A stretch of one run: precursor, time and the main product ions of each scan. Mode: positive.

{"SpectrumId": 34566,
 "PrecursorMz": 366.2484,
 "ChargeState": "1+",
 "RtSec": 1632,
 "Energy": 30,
 "ions": {"281.3330": 81.5,"227.7061": 79.5,"189.4760": 100.0,"123.0811": 93.0,"98.3178": 89.0,"80.2885": 99.6}}

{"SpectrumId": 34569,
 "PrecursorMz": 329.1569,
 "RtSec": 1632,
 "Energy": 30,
 "ions": {"329.1582": 100.0,"320.0992": 69.3,"271.2706": 76.4,"132.8729": 73.7,"111.8841": 69.9,"65.9955": 76.9}}

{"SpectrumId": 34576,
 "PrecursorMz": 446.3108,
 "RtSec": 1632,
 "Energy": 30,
 "ions": {"123.0802": 37.2,"100.9688": 39.8,"88.1119": 100.0,"59.0605": 56.7}}

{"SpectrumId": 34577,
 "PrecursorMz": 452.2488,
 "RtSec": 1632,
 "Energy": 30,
 "ions": {"378.5898": 84.9,"262.8898": 95.4,"122.2225": 81.3,"68.6332": 91.3,"66.0460": 88.7,"58.2600": 100.0,"54.8122": 96.1,"50.3796": 97.1}}

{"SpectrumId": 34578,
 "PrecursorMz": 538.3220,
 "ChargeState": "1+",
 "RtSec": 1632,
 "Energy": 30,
 "ions": {"240.3002": 68.5,"103.0072": 71.9,"88.1117": 100.0,"62.0825": 58.1}}

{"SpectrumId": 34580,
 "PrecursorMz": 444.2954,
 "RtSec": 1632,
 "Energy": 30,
 "ions": {"309.0323": 64.1,"233.7659": 60.8,"224.2677": 58.1,"88.1119": 100.0,"74.0960": 56.8}}

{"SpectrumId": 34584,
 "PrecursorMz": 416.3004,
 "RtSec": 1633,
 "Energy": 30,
 "ions": {"132.6178": 59.9,"123.0803": 57.5,"88.1120": 100.0,"79.8620": 71.4,"68.2206": 55.1,"65.1758": 62.3}}

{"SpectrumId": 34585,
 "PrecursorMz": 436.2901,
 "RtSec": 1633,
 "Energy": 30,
 "ions": {"122.0459": 95.7,"121.0035": 96.6,"101.0592": 100.0,"80.0800": 78.7}}

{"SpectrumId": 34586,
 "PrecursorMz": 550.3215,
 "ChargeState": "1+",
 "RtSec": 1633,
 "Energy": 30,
 "ions": {"508.7700": 100.0,"215.5566": 97.5,"92.0917": 97.4,"67.2403": 81.2}}

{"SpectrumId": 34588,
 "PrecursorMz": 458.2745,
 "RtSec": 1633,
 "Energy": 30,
 "ions": {"162.4364": 60.6,"112.6312": 71.6,"97.4496": 64.1,"88.1119": 100.0,"78.6088": 64.6,"64.9772": 57.4}}

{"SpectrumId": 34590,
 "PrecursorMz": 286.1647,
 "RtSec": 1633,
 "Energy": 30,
 "ions": {"231.9597": 92.1,"219.8788": 88.1,"142.6719": 91.6,"101.3177": 100.0,"58.7198": 95.1,"52.4275": 83.0,"51.8109": 92.2}}

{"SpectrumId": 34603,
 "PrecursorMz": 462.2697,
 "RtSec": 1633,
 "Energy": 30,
 "ions": {"102.1272": 39.3,"99.0437": 34.9,"88.1121": 100.0,"78.0490": 33.5,"59.0603": 37.7}}

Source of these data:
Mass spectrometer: Thermo Orbitrap ID-X Tribrid
Study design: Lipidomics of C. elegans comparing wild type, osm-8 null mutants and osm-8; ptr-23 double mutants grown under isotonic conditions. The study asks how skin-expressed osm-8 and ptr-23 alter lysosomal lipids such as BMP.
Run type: pooled QC
Method: positive mode lipidomics, C18
Sample: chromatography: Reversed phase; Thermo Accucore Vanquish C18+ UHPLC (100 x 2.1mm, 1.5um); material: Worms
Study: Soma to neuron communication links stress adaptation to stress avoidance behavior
